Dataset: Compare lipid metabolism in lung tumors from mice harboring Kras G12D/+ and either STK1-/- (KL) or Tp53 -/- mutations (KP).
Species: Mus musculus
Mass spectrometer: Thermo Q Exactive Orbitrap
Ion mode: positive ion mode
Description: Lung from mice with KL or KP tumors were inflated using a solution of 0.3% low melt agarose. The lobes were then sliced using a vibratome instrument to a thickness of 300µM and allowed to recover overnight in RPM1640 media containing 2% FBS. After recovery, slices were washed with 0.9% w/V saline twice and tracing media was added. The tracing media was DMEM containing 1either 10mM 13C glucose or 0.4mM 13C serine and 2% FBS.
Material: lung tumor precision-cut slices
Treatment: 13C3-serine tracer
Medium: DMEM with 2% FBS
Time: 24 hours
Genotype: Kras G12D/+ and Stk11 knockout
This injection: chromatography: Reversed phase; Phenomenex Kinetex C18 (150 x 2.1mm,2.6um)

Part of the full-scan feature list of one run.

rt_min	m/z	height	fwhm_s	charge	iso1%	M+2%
5.96	504.320	8.7e6	5	1	22	4
6.22	399.250	4.2e7	5	1	20	2
6.22	267.172	2.1e7	6	1	13	1
6.27	372.311	1.5e7	5	1	23	3
6.29	468.308	5.5e7	5	1	25	4
6.37	371.327	1.0e8	6	1	24	3
6.37	268.263	1.1e7	6	1	19	1
6.47	468.308	1.4e8	5	1	25	4
6.47	490.290	1.7e7	5	1	24	3
6.49	555.292	8.5e6	5	1	25	5
6.62	467.277	7.7e6	5	1	25	4
6.62	485.287	7.6e6	5	1	24	4
6.63	332.331	8.6e6	10	1	24	3
6.66	329.316	1.9e7	6	1	21	2
6.73	494.324	1.3e8	8	1	27	4
6.74	516.306	1.8e7	8	1	26	4
6.75	666.434	1.2e7	5	1	39	8
6.76	370.331	1.1e7	20	1	23	-
6.83	520.340	6.5e7	6	1	29	5
6.83	542.322	8.7e6	6	1	28	-
6.86	544.340	5.2e7	5	1	31	6
6.86	568.340	2.6e7	5	1	34	6
6.88	487.355	2.4e7	5	1	27	4
6.89	482.324	1.5e7	6	1	26	3
6.96	502.293	1.8e7	6	1	29	6
6.96	526.292	1.0e7	6	1	32	9
6.97	445.308	7.4e6	5	1	22	2
7.01	568.339	7.0e7	6	1	33	6
7.01	590.321	8.1e6	6	1	34	5
7.02	520.340	1.2e8	5	1	29	5
7.03	544.340	1.0e8	6	1	31	6
7.03	542.322	1.4e7	6	1	28	-
7.04	566.322	1.2e7	6	1	32	-
7.09	368.316	2.1e7	8	1	24	2
7.11	400.342	9.3e7	6	1	26	3
7.11	526.292	3.4e7	6	1	30	8
7.11	478.293	1.3e7	6	1	27	5
7.11	502.292	4.9e7	6	1	28	7
7.13	496.340	4.4e8	6	1	27	5
7.23	454.293	1.4e7	5	1	23	6
7.24	580.361	9.3e6	5	1	33	5
7.25	399.358	7.9e6	5	1	26	3
7.26	346.274	2.4e7	4	1	24	3
7.26	594.376	1.3e7	5	1	31	6
7.28	570.355	8.2e6	4	1	32	5
7.28	583.324	8.0e6	5	1	30	6
7.33	496.340	1.3e9	6	1	27	5
7.38	522.355	2.5e7	7	1	27	5
7.38	426.358	8.3e6	6	1	26	4
7.40	518.321	4.7e7	13	1	27	4
7.42	336.326	1.0e7	7	1	23	3
7.44	454.293	7.2e7	5	1	24	6
7.56	352.321	8.0e7	6	1	25	3
7.56	374.303	1.2e7	6	1	23	3
7.58	522.355	1.0e8	6	1	30	5
7.58	544.337	1.5e7	6	1	30	4
7.58	340.321	1.2e7	6	1	24	2
7.60	515.387	7.6e6	5	1	26	5
7.68	480.309	2.1e7	6	1	26	5
7.69	650.439	1.9e7	12	1	35	7
7.70	420.332	3.6e7	6	1	24	3
7.71	425.287	1.0e7	4	1	22	3
7.71	704.447	9.2e6	6	1	39	7
7.72	351.250	1.1e7	5	1	21	2
7.77	385.292	8.6e6	4	1	21	2
7.79	502.327	1.4e7	6	1	25	-
7.81	480.345	6.5e7	6	1	26	-
7.81	537.369	9.6e6	6	1	28	5
7.82	482.360	7.6e7	6	1	25	4
7.82	515.387	4.4e7	6	1	27	5
7.82	504.342	1.6e7	6	1	27	4
7.82	510.356	1.2e7	6	1	26	4
7.92	438.298	1.1e8	6	1	24	3
7.92	473.340	1.4e7	6	1	24	3
7.93	440.312	1.5e7	6	1	23	4
7.93	460.280	7.8e6	8	1	23	3
8.00	354.337	7.7e6	3	1	23	3
8.08	546.354	9.4e6	5	1	29	5
8.09	524.372	4.8e7	6	1	29	5
8.13	637.306	5.9e7	5	1	37	8
8.13	654.332	4.7e7	5	1	38	8
8.32	524.372	3.0e8	6	1	29	5
8.32	546.353	4.9e7	6	1	28	5
8.32	1047.735	1.3e7	4	1	58	18
8.43	518.370	1.3e7	6	1	30	5
8.80	543.418	2.0e7	6	1	32	5
8.97	771.646	8.1e7	5	1	49	13
8.97	793.627	3.3e7	5	1	50	14
9.15	655.585	8.8e6	5	1	42	10
9.23	771.645	1.6e8	5	1	49	13
9.23	793.626	6.1e7	5	1	50	13
9.60	557.209	8.5e6	5	1	21	4
9.78	748.548	1.0e7	6	1	45	-
10.22	606.449	8.3e6	5	1	34	6
10.30	675.676	5.0e8	5	1	49	12
10.30	697.657	1.9e7	5	1	50	12
10.32	547.472	8.9e6	9	1	35	7
10.33	884.543	2.1e7	6	1	55	-
10.33	849.506	2.0e7	5	1	54	16
10.33	867.516	9.2e6	6	1	52	-
10.36	825.506	1.1e7	5	1	52	16
10.37	650.475	1.7e7	6	1	38	9
10.37	860.543	9.9e6	10	1	54	-
10.38	772.548	9.7e6	6	1	45	8
10.39	585.240	2.3e7	4	1	20	4
10.39	801.506	1.6e7	5	1	47	12
10.39	836.543	1.3e7	5	1	49	-
10.39	819.517	7.8e6	5	1	48	13
10.46	762.527	1.5e7	11	1	45	9
10.46	632.464	8.8e6	6	1	36	6
10.47	573.487	2.7e7	12	1	41	8
10.47	745.501	8.0e6	12	1	44	7
10.47	874.543	7.4e6	6	1	54	-
10.49	748.548	8.7e6	13	1	45	-
10.55	523.472	6.8e7	5	1	36	7
10.55	712.512	1.7e7	5	1	41	8
10.55	695.485	1.1e7	5	1	41	10
10.57	597.487	1.7e7	5	1	42	-
10.57	786.528	1.1e7	5	1	48	-
10.58	777.506	1.7e7	5	1	44	9
10.58	759.495	7.6e6	5	1	47	12
10.59	795.517	9.8e6	6	1	51	11
10.60	812.543	1.2e7	7	1	50	-
10.63	771.517	1.8e7	5	1	50	8
10.64	788.543	3.4e7	5	1	46	10
10.64	700.491	2.6e7	6	1	41	9
10.67	676.491	1.5e7	13	-	-	-
10.67	1441.995	7.8e6	5	1	79	40
10.68	549.487	2.2e8	6	1	41	8
10.68	738.527	7.0e7	6	1	43	10
10.68	721.501	4.4e7	6	1	42	9
10.69	838.559	9.1e6	12	1	52	14
10.70	803.521	1.3e7	6	1	45	12
10.70	608.464	7.6e6	6	1	39	8
10.71	623.503	1.8e8	10	-	-	-
10.71	900.559	1.4e8	6	1	52	16
10.71	883.532	8.9e7	5	1	54	15
10.71	625.509	1.8e7	8	1	14	2
10.72	968.770	3.8e7	27	1	69	-
10.74	844.738	7.5e7	42	1	60	-
10.74	835.533	4.7e7	5	1	45	11
10.74	852.559	4.6e7	5	1	48	14
10.74	750.564	2.0e7	5	1	41	11
10.74	599.503	2.0e8	12	1	42	9
10.74	876.559	1.1e8	6	1	50	14
10.74	970.776	9.8e6	27	-	-	-
10.75	859.532	8.5e7	5	1	52	15
10.79	812.543	1.3e8	5	1	50	14
10.79	624.506	8.1e7	10	-	-	-
10.79	795.516	5.6e7	5	1	48	12
10.81	702.506	3.0e7	16	1	43	9
10.81	722.532	2.2e7	6	1	42	9
10.81	1542.026	1.6e7	5	1	85	49
10.83	747.517	1.5e8	7	1	45	12
10.83	1494.026	3.6e7	5	1	80	41
10.83	1519.030	1.9e7	5	1	52	18
10.84	575.503	6.0e8	6	1	42	9
10.84	764.543	2.5e8	7	1	46	11
10.85	788.543	1.0e8	7	1	49	13
10.85	771.516	5.5e7	7	1	46	12
10.86	717.553	2.2e7	7	1	43	10
10.86	1518.026	2.2e7	5	-	-	-
10.87	885.548	2.8e7	7	1	49	18
10.88	902.575	4.3e7	7	1	52	14
10.89	608.464	3.4e7	5	1	31	7
10.89	750.564	1.3e7	6	1	47	13
10.91	846.745	1.3e7	37	-	-	-
10.93	1227.757	3.0e7	5	1	69	29
10.94	894.754	7.6e7	44	1	65	20
10.94	675.543	7.4e7	5	1	44	10
10.94	726.506	4.3e7	5	1	44	6
10.94	568.534	1.1e7	5	1	39	7
10.94	634.480	1.0e7	5	1	34	9
10.94	563.503	9.1e6	5	1	41	7
10.96	601.519	1.2e8	6	1	43	9
10.96	625.518	1.1e8	6	1	44	9
10.96	797.532	3.4e7	5	1	47	13
10.97	814.559	7.2e7	5	1	52	12
10.97	790.559	6.3e7	6	1	46	12
10.97	773.532	3.0e7	6	1	45	10
11.01	869.553	4.1e7	5	1	52	14
11.01	609.524	3.3e7	5	1	43	10
11.02	780.538	4.0e7	7	1	47	13
11.02	1356.006	1.4e7	3	1	82	38
11.02	700.488	9.8e6	5	1	36	-
11.03	678.506	9.5e8	6	1	40	10
11.03	845.553	3.5e7	5	1	53	14
11.03	752.522	2.3e7	7	1	47	12
11.03	855.652	8.4e6	5	1	44	12
11.04	585.524	3.3e7	5	1	41	8
11.06	1401.016	1.5e7	3	1	90	41
11.07	551.503	3.3e8	5	1	40	8
11.07	740.543	9.5e7	5	1	44	10
11.07	723.517	5.6e7	5	1	42	10
11.07	613.271	5.6e7	5	1	25	4
11.07	1446.027	8.5e6	4	1	86	47
11.09	837.548	2.2e7	5	1	50	15
11.09	854.574	2.0e7	6	1	53	13
11.12	701.559	5.3e8	6	1	44	10
11.12	710.615	1.0e8	5	1	43	9
11.12	589.519	8.2e6	5	1	39	11
11.13	871.569	1.7e7	4	1	49	15
11.13	611.539	1.5e7	5	1	45	10
11.17	577.519	6.8e8	6	1	41	9
11.17	766.559	2.4e8	6	1	44	11
11.17	749.532	1.3e8	6	1	44	11
11.17	1498.058	3.0e7	4	1	90	48
11.17	771.514	8.3e6	5	1	50	11
11.18	704.522	8.6e8	8	1	42	10
11.18	1453.048	3.3e7	5	1	79	40
11.22	651.534	6.0e7	9	1	45	10
11.22	928.591	4.6e7	5	1	57	18
11.22	911.564	2.7e7	5	1	57	16
11.23	762.527	1.2e7	13	1	50	11
11.24	627.534	3.5e8	7	1	47	10
11.24	806.554	2.3e7	12	1	51	14
11.25	887.564	1.5e8	6	1	55	15
11.25	689.559	1.1e8	5	1	42	9
11.25	863.564	2.8e7	6	1	50	14
11.26	904.591	2.1e8	6	1	51	15
11.26	1774.122	9.6e6	4	1	99	66
11.26	852.553	7.7e6	5	1	60	33
11.27	728.522	6.5e8	5	1	46	-
11.27	880.591	2.8e7	6	1	50	-
11.28	693.600	8.0e6	5	1	47	12
11.29	719.570	1.3e8	5	1	43	10
11.31	778.538	2.0e8	5	1	51	12
11.32	692.522	1.2e8	5	1	40	10
11.32	836.543	7.5e7	9	1	55	-
11.32	840.574	1.8e7	5	1	50	17
11.32	828.553	1.1e7	5	1	50	-
11.33	839.553	3.8e7	9	1	41	10
11.33	862.624	2.8e7	5	1	46	19
11.33	823.548	8.2e6	5	1	51	18
11.34	791.553	1.3e7	11	-	-	-
11.35	792.574	5.6e7	7	1	47	10
11.35	816.574	3.9e7	6	1	49	14
11.35	531.407	3.7e7	5	1	29	6
11.35	799.548	1.7e7	6	1	49	15
11.35	1484.068	9.0e6	5	1	110	-
11.36	754.537	3.0e8	6	1	48	12
11.36	775.548	2.8e7	6	1	44	14
11.37	730.538	1.2e9	9	1	45	11
11.37	603.534	1.2e8	12	1	43	9
11.37	812.543	9.3e7	10	1	54	18
11.37	788.543	3.9e7	12	1	46	-
11.37	815.553	3.2e7	10	1	41	10
11.37	653.550	1.8e7	9	1	47	11
11.37	716.522	1.8e7	5	1	37	-
11.37	913.580	9.2e6	7	1	51	16
11.38	930.606	1.4e7	6	1	46	17
11.40	750.564	2.4e7	6	1	41	11
11.40	1460.069	2.2e7	8	1	86	41
11.40	664.527	2.1e7	5	1	38	9
11.41	712.491	1.2e7	5	1	41	13
11.42	688.491	1.5e7	7	1	42	13
11.42	596.566	1.5e7	5	1	34	-
11.42	752.519	8.3e6	8	1	45	-
11.43	804.553	2.0e8	5	1	52	14
11.45	820.738	1.4e8	16	1	56	17
11.45	906.606	1.8e7	5	1	47	13
11.45	808.569	1.4e7	6	1	48	8
11.45	842.590	8.0e6	4	1	46	13
11.46	629.550	2.9e7	5	1	44	10
11.46	889.580	1.2e7	5	1	51	15
11.47	718.538	1.3e8	5	1	43	10
11.48	780.553	2.6e8	5	1	48	-
11.48	723.569	4.7e7	4	1	41	10
11.48	838.559	2.2e7	5	-	-	-
11.48	762.506	2.2e7	5	1	49	13
11.48	721.585	1.1e7	4	1	45	-
11.49	756.553	4.7e8	5	1	46	12
11.49	841.569	8.2e6	6	1	45	14
11.49	878.569	4.2e7	4	1	54	14
11.49	1512.098	1.0e7	4	1	102	46
11.51	1433.105	1.6e7	4	1	85	45
11.52	1459.121	3.9e7	3	1	96	45
11.52	738.506	2.4e7	5	1	49	13
11.52	725.556	1.6e7	4	1	43	12
11.53	703.575	2.6e9	4	1	44	12
11.53	1406.142	1.3e8	3	1	87	43
11.54	854.569	4.7e7	4	1	50	16
11.54	1483.121	1.6e7	5	1	105	43
11.54	714.505	1.2e7	5	1	49	19
11.56	1560.100	7.6e6	5	1	117	49
11.56	792.553	7.5e6	6	1	45	18
11.56	1409.106	1.2e8	4	1	86	40
11.57	1436.069	1.0e7	7	1	86	-
11.57	700.574	8.7e6	6	1	43	21
11.58	1486.084	5.1e7	6	1	93	-
11.60	1412.069	5.6e8	6	1	85	40
11.60	1536.100	1.2e7	7	1	93	-
11.61	706.538	3.8e9	7	1	43	11
11.61	830.569	4.7e7	8	1	55	-
11.63	1462.085	2.6e7	8	1	98	-
11.63	728.519	1.9e7	8	1	38	-
11.64	738.506	2.2e7	5	1	50	14
11.64	768.554	1.6e7	5	1	48	14
11.65	744.553	3.5e7	5	1	46	12
11.66	806.569	1.1e8	5	1	47	15
11.66	641.303	4.0e7	4	1	29	5
11.66	605.550	4.0e7	4	1	43	11
11.66	1488.095	3.3e7	9	1	78	41
11.66	1512.100	1.6e7	6	1	104	-
11.66	788.522	1.4e7	4	1	54	17
11.66	664.491	9.7e6	4	1	39	-
11.66	764.558	8.1e6	5	1	58	-
11.66	777.564	7.5e6	4	1	49	-
11.67	782.569	2.1e8	4	1	48	11
11.67	821.742	3.6e7	5	1	31	6
11.67	738.646	2.2e7	4	1	39	8
11.67	794.590	1.5e7	4	1	40	12
11.68	790.559	4.3e7	5	1	47	13
11.68	729.591	2.2e7	4	1	45	11
11.68	740.558	1.7e7	4	1	44	11
11.68	764.522	1.5e7	4	1	50	13
11.68	525.537	1.0e7	4	1	34	-
11.68	696.496	7.6e6	4	1	45	-
11.69	1438.085	1.2e8	4	1	87	42
11.69	1514.114	2.0e7	4	1	89	47
11.75	1437.137	2.3e7	4	1	76	41
11.76	1464.100	7.1e8	6	1	89	43
11.77	732.554	5.0e9	8	1	45	11
11.77	705.590	1.8e8	5	1	46	21
11.77	754.535	1.8e7	9	1	46	-
11.78	1422.053	9.5e6	5	1	96	43
11.79	820.738	5.7e7	4	1	53	19
11.79	690.507	3.7e7	5	1	44	12
11.80	766.574	1.1e7	4	1	64	20
11.81	717.591	9.7e6	4	1	37	17
11.82	806.569	2.3e9	4	1	52	15
11.82	1538.116	2.1e8	4	1	95	-
11.82	1512.101	1.2e7	4	1	91	-
11.83	1612.131	1.3e8	3	1	95	51
11.83	828.550	8.7e6	4	1	73	-
11.84	1514.116	6.3e7	4	1	100	-
11.84	1526.116	2.1e7	3	1	103	46
11.84	764.558	1.1e7	4	1	51	-
11.84	1452.100	8.4e6	8	1	110	55
11.85	720.554	2.1e8	5	1	45	9
11.85	1588.131	1.3e8	3	1	102	54
11.85	1490.116	3.7e7	9	1	84	-
11.85	1502.117	2.7e7	4	1	87	43
11.86	782.569	1.7e9	7	1	50	-
11.86	785.578	4.2e7	7	1	15	-
11.87	1564.131	1.8e8	5	1	104	50
11.87	1478.117	2.4e7	5	1	83	-
11.88	1546.083	1.3e7	6	1	100	-
11.89	1540.131	2.9e8	5	1	93	47
11.89	764.522	9.1e7	9	1	49	17
11.90	1516.131	2.1e8	6	1	94	44
11.90	1448.106	9.7e6	5	1	74	-
11.91	758.570	2.4e9	8	1	47	12
11.91	690.543	4.3e7	7	1	41	-
11.93	1522.085	2.7e7	6	1	102	-
11.94	1498.084	3.7e7	5	1	99	48
11.94	722.512	2.0e7	7	-	-	-
11.94	743.532	8.5e6	5	-	-	-
11.95	740.523	2.6e8	6	1	44	14
11.95	1450.121	1.7e7	5	1	85	48
11.95	1474.083	1.5e7	5	1	91	54
11.96	767.577	8.4e6	5	-	-	-
11.96	1456.037	8.2e6	4	1	72	45
11.96	842.627	8.0e6	6	1	53	-
11.96	1480.036	7.4e6	5	1	85	57
11.97	716.523	1.7e8	6	1	43	12
11.97	692.559	1.4e8	6	1	40	10
11.97	832.585	6.1e7	6	1	49	15
11.97	723.515	8.3e6	8	-	-	-
11.98	1567.150	4.0e7	6	1	51	-
11.98	1591.150	1.9e7	6	-	-	-
11.98	1548.098	1.0e7	7	1	83	-
11.99	790.538	5.1e7	5	1	55	17
11.99	1504.131	1.1e7	6	1	101	47
11.99	1528.131	8.3e6	5	1	87	-
12.00	808.584	6.6e8	6	1	48	14
12.00	1616.162	1.2e7	5	1	98	50
12.00	1554.147	9.8e6	5	1	78	36
12.01	746.569	2.3e8	6	1	44	10
12.01	751.601	3.5e7	6	1	51	13
12.01	1592.159	1.9e7	6	1	85	46
12.01	724.529	9.9e6	6	1	42	-
12.01	1525.098	7.9e6	10	1	65	-
12.04	709.554	9.4e6	4	1	43	9
12.04	766.538	1.8e8	5	1	51	15
12.04	858.600	9.8e6	6	1	54	19
12.05	716.559	1.4e8	5	1	41	-
12.05	742.538	7.4e7	4	1	46	12
12.05	870.754	3.8e7	6	1	54	20
12.05	796.584	1.2e7	4	1	53	-
12.06	784.584	5.3e8	6	1	46	12
12.06	718.575	1.8e8	4	1	43	10
12.06	731.607	1.2e8	3	1	45	12
12.06	674.512	3.0e7	3	1	40	11
12.06	834.601	2.5e7	4	1	58	17
12.06	944.770	2.5e7	5	1	72	24
12.07	790.574	2.1e8	3	1	51	14
12.07	820.584	1.7e7	4	1	57	12
12.07	772.585	1.2e7	4	1	54	17
12.08	1492.131	2.3e7	5	1	96	-
